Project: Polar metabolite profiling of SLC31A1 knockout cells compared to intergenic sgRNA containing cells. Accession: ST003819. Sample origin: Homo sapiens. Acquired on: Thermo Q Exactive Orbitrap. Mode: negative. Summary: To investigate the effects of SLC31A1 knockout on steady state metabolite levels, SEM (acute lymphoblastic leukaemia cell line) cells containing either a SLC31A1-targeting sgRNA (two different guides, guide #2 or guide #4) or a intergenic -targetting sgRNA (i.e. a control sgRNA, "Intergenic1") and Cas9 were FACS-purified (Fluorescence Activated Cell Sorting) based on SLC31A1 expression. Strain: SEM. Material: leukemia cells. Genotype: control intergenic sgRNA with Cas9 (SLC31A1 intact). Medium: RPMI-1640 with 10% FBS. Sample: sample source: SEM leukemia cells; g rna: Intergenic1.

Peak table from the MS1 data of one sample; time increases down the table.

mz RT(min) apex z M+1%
259.046 8.06 5.5e5 - -
303.036 8.06 5.0e5 - -
391.069 8.06 4.4e5 - -
327.020 8.06 4.2e5 - -
378.085 8.06 3.9e5 - -
197.996 8.06 3.9e5 - -
298.057 8.06 3.4e5 - -
264.072 8.06 3.4e5 - -
314.088 8.06 3.3e5 - -
438.106 8.06 3.0e5 - -
318.064 8.06 3.0e5 - -
197.977 8.06 2.9e5 - -
360.065 8.06 2.8e5 - -
194.994 8.06 2.8e5 - -
137.024 8.06 2.8e5 - -
273.025 8.06 2.5e5 - -
190.045 8.06 2.5e5 - -
358.047 8.06 2.5e5 - -
241.035 8.06 2.4e5 - -
424.973 8.06 2.3e5 - -
157.014 8.06 2.2e5 - -
260.077 8.06 2.2e5 - -
132.030 8.06 2.1e5 - -
302.088 8.06 1.9e5 - -
85.029 8.06 1.7e5 - -
112.040 8.06 1.7e5 - -
263.077 8.06 1.7e5 - -
333.063 8.08 2.3e6 - -
295.067 8.08 1.4e6 - -
437.074 8.08 1.3e6 - -
359.043 8.08 1.3e6 - -
363.074 8.08 1.2e6 - -
352.069 8.08 1.0e6 - -
290.069 8.08 1.0e6 - -
76.970 8.08 9.4e5 - -
113.024 8.08 9.3e5 - -
185.969 8.08 9.1e5 - -
191.056 8.08 8.0e5 - -
308.079 8.08 7.6e5 - -
360.990 8.08 6.8e5 - -
